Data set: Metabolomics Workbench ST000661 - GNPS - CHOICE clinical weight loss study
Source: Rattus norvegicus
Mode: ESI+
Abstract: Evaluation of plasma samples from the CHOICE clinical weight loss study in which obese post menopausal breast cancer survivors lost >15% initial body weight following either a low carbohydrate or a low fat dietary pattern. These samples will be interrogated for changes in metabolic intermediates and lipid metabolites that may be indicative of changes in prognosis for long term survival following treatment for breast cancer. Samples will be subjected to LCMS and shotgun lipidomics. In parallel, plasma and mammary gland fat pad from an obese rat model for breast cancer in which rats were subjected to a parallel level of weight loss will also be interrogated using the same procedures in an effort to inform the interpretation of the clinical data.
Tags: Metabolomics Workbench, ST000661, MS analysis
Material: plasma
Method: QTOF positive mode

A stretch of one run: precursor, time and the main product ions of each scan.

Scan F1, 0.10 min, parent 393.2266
```text
57.077   5
71.088   5
84.083   2
113.134   2
115.077   7
116.967   2
121.029   2
127.086   2
149.023   100
167.032   12
188.885   3
195.036   15
216.950   4
232.980   9
254.924   3
256.967   4
261.146   4
267.146   4
272.916   6
279.164   8
288.959   2
293.004   5
310.129   2
310.157   4
311.012   4
313.005   2
314.982   2
332.928   9
332.960   3
333.949   4
348.959   2
351.200   5
352.045   3
374.942   10
374.981   6
376.260   10
```

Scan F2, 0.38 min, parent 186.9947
```text
104.993   100
112.896   60
186.997   17
```

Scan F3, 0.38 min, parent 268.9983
```text
104.993   13
112.896   100
170.855   2
186.994   12
268.996   9
```

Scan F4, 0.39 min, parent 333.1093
```text
136.940   100
234.917   46
```

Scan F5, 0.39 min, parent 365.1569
```text
136.940   6
138.937   2
166.950   10
168.949   10
206.979   1
234.912   1
236.915   4
264.923   4
266.923   2
267.004   2
267.100   1
282.057   2
282.944   2
283.014   1
283.042   2
365.158   100
```

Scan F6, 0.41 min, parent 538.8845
```text
94.931   5
112.898   49
114.902   3
136.941   85
136.957   18
138.938   21
176.873   10
178.870   24
218.946   11
234.915   34
236.912   25
260.936   16
261.026   12
268.836   12
276.900   47
284.812   13
292.875   100
300.948   13
308.848   13
340.889   5
440.740   5
440.866   11
440.906   16
440.998   16
456.868   5
456.895   5
538.891   44
```

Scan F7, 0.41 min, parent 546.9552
```text
112.896   39
114.892   12
120.969   8
136.939   49
138.936   4
168.949   5
176.882   4
202.966   7
218.943   8
234.916   29
236.916   26
268.836   53
268.928   13
268.989   5
276.899   8
284.810   7
284.978   12
292.874   100
300.947   51
308.846   25
310.848   10
332.895   35
346.926   3
348.938   12
366.820   9
366.979   3
382.963   36
448.811   80
448.856   3
448.905   7
448.994   26
464.776   17
464.958   40
```

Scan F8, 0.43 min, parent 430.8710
```text
136.940   94
234.917   100
332.895   66
430.870   8
```

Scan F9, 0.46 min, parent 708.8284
```text
136.941   25
176.875   8
218.943   12
234.916   45
316.919   51
332.894   56
414.898   24
414.918   14
430.877   3
430.893   3
512.780   4
512.872   70
512.906   4
528.846   12
610.750   7
610.778   10
610.850   100
610.909   5
611.033   2
664.885   4
708.829   53
```

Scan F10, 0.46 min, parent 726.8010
```text
136.941   19
176.873   35
178.871   5
234.916   21
236.919   22
274.852   5
332.808   5
332.896   37
334.857   14
334.869   5
334.894   50
372.828   41
430.862   8
432.838   35
432.881   20
470.805   17
470.829   2
528.845   17
530.738   9
530.817   21
530.851   47
530.884   15
568.735   5
568.785   17
626.846   23
628.834   100
628.896   5
664.825   3
666.665   5
666.771   32
666.871   15
696.781   3
726.805   42
```

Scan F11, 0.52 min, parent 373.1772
```text
107.086   1
119.049   2
131.084   1
145.100   2
159.118   2
161.098   1
171.118   1
176.883   1
179.117   2
185.134   1
199.147   2
201.167   2
209.133   1
211.144   1
213.163   2
225.061   1
227.143   2
241.194   1
245.157   2
271.939   2
288.053   1
295.127   3
313.020   1
313.146   3
319.242   1
331.043   2
332.047   7
337.252   2
345.209   1
354.952   2
355.162   4
355.264   29
356.009   2
356.200   1
357.216   1
373.178   100
```

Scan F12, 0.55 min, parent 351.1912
```text
95.085   2
109.100   3
133.100   3
135.114   1
157.097   5
182.090   1
197.078   6
215.144   6
227.199   6
247.154   2
250.112   2
270.193   8
297.225   8
315.162   3
315.226   5
333.012   2
333.211   9
333.241   16
334.209   7
351.194   100
```

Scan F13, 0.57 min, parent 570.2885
```text
116.968   13
134.978   3
195.036   100
376.258   2
570.288   63
```

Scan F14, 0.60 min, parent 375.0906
```text
145.106   37
209.122   15
217.025   30
232.978   47
293.007   70
314.992   100
315.189   18
332.998   75
```

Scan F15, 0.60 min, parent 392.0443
```text
288.056   20
293.187   4
308.200   4
332.046   11
376.259   100
376.288   8
```

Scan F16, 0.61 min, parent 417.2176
```text
117.071   1
119.086   5
120.089   4
121.088   1
126.072   1
191.116   1
209.130   1
210.130   4
218.129   1
219.109   1
219.136   2
232.987   1
275.181   3
276.181   4
292.201   1
293.205   6
294.183   2
302.182   1
302.189   1
303.189   8
377.261   10
417.218   100
```

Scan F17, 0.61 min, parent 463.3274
```text
88.077   3
195.036   7
209.129   7
269.140   4
269.171   2
275.174   9
292.203   3
292.226   2
293.188   7
302.187   18
343.243   3
358.248   4
375.090   3
376.259   100
385.219   3
463.324   62
```

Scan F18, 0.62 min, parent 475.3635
```text
59.065   5
60.084   1
100.112   5
119.089   4
120.095   2
135.080   2
293.187   3
302.180   2
302.214   2
337.150   2
376.259   71
377.291   2
397.170   6
398.199   2
415.176   6
415.210   17
416.218   4
433.216   3
473.842   1
475.364   100
```

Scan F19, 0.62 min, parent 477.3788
```text
101.069   2
102.095   3
102.129   27
253.194   1
265.071   1
293.190   1
301.220   2
331.047   4
339.165   6
357.170   2
358.245   4
371.181   3
376.257   38
377.262   1
395.144   1
417.187   4
417.198   3
441.337   3
477.379   100
```

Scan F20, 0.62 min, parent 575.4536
```text
59.061   1
94.073   1
106.067   3
107.051   6
107.061   2
142.159   36
184.072   2
185.072   3
195.040   2
200.106   22
200.201   41
226.960   1
302.185   1
361.101   2
376.260   50
381.264   1
473.120   5
474.117   5
485.145   2
497.154   7
515.096   2
515.130   2
515.168   9
515.303   2
533.163   2
534.153   3
575.455   100
```

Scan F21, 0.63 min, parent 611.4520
```text
116.969   1
194.098   2
195.037   8
196.041   3
219.174   33
232.980   1
275.176   2
302.182   2
376.259   52
398.240   2
416.214   2
551.201   1
551.247   3
594.242   1
611.450   100
```

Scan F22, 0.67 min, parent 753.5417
```text
292.204   2
302.188   3
376.259   62
377.263   100
378.266   59
```

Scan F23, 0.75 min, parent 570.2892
```text
116.969   14
134.979   3
195.036   100
570.288   96
```

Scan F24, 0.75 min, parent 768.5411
```text
376.259   100
382.269   2
393.286   59
708.217   2
751.506   8
768.539   24
```

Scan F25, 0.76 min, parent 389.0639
```text
116.968   33
134.979   4
152.988   2
195.036   100
371.054   18
389.066   5
```

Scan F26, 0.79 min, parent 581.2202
```text
116.968   10
195.036   100
581.223   57
```

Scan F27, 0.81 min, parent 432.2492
```text
107.087   3
116.966   15
117.970   10
119.088   16
133.032   7
135.990   4
175.016   20
178.130   2
195.036   47
195.128   2
196.038   21
214.947   2
214.960   2
237.081   24
237.091   12
238.085   35
238.162   3
275.077   3
281.138   16
331.131   79
372.161   5
387.194   100
387.222   3
390.971   37
391.161   43
391.243   3
396.296   6
414.295   5
415.213   38
432.254   88
```

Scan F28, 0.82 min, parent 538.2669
```text
165.029   4
231.083   2
275.063   2
321.020   2
331.130   18
331.157   3
377.095   5
387.193   15
395.104   29
433.153   14
437.150   2
451.164   75
478.185   2
493.211   42
521.146   2
538.271   100
```

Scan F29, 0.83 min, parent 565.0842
```text
116.969   3
195.035   23
268.951   3
310.994   3
329.007   14
353.042   2
371.054   100
565.085   8
```

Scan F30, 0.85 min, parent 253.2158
```text
59.064   42
88.939   3
114.952   3
116.968   71
134.979   6
152.989   2
195.036   100
253.215   8
```

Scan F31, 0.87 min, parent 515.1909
```text
392.970   1
409.174   27
422.181   3
440.967   2
473.148   43
515.195   100
```

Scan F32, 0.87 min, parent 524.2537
```text
175.017   2
331.131   16
377.092   6
387.192   10
395.103   15
433.157   11
451.164   100
507.229   7
524.256   9
```

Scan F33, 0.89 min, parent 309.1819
```text
59.064   7
113.073   5
154.094   10
207.081   4
215.087   21
217.100   8
231.081   12
233.097   16
234.106   16
273.135   30
309.180   100
```

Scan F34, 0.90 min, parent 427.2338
```text
59.066   46
232.991   77
233.109   4
367.078   11
427.237   100
```

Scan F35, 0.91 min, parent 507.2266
```text
165.031   4
175.021   6
195.035   12
321.027   3
331.128   8
339.042   5
387.183   8
395.103   22
405.951   6
429.067   4
433.162   39
443.911   4
451.161   100
451.260   6
```

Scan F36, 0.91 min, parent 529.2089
```text
195.039   6
409.178   21
473.149   100
529.212   38
```

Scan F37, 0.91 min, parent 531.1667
```text
411.179   7
473.139   1
474.167   4
475.146   14
475.166   2
489.121   19
531.169   100
```

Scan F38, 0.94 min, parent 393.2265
```text
149.022   19
167.034   2
195.034   4
209.129   3
219.175   2
275.173   2
292.201   3
293.188   3
302.186   5
337.030   3
375.064   2
376.261   100
```

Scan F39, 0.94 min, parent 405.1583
```text
116.968   7
119.026   5
129.071   2
147.119   2
175.015   19
195.035   20
211.028   2
227.052   2
232.985   3
293.033   25
345.007   2
345.130   2
346.008   2
348.011   4
349.097   100
387.259   3
405.159   59
```

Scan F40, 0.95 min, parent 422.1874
```text
175.013   10
293.034   25
348.013   3
349.096   99
377.270   7
405.161   100
409.150   2
422.187   26
```
